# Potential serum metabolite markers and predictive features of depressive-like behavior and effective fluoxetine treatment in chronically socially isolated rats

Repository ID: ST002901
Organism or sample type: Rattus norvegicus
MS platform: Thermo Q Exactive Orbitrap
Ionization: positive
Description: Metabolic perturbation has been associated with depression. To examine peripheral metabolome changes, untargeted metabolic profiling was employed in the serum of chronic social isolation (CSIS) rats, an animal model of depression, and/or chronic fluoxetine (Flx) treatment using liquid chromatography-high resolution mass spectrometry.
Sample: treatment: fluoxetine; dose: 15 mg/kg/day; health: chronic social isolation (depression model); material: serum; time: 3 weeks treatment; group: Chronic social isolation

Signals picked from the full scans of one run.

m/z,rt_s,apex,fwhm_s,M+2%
90.0911,848,6.6e5,43,-
231.1696,848,4.5e5,16,-
130.1588,848,4.5e5,73,-
102.1275,848,1.6e5,975,-
83.0798,848,6.0e4,30,-
173.1281,848,5.1e4,36,-
365.0684,848,3.6e4,13,-
165.0464,848,2.6e4,85,-
166.0415,851,4.9e5,922,-
60.0558,851,4.9e5,13,-
110.0598,851,9.5e4,151,-
238.0887,851,7.2e4,118,-
342.3357,851,3.4e4,23,-
83.0440,851,2.3e4,17,-
221.1102,854,1.1e6,263,-
144.9818,854,8.0e5,36,-
86.0962,854,4.9e5,20,-
88.0391,854,3.9e5,530,-
239.0689,854,3.8e5,13,-
83.0518,854,9.4e4,20,-
161.1280,854,6.1e4,20,-
158.9637,854,6.0e4,69,-
229.1653,854,4.9e4,13,-
713.8410,854,4.4e4,20,-
352.3198,854,4.1e4,227,-
218.1382,854,3.3e4,185,-
80.0367,854,2.5e4,224,-
127.0499,854,2.1e4,46,-
104.0704,857,4.1e5,66,-
83.0805,857,5.3e4,69,-
83.0685,857,4.9e4,56,-
256.1748,857,2.4e4,115,-
228.0070,857,2.3e4,46,-
92.0367,857,2.1e4,69,-
60.0558,861,4.3e5,20,-
81.0421,861,5.1e4,59,-
270.9769,861,4.3e4,43,-
216.9223,861,2.7e4,66,-
354.9308,861,2.3e4,66,-
132.9869,861,2.1e4,23,-
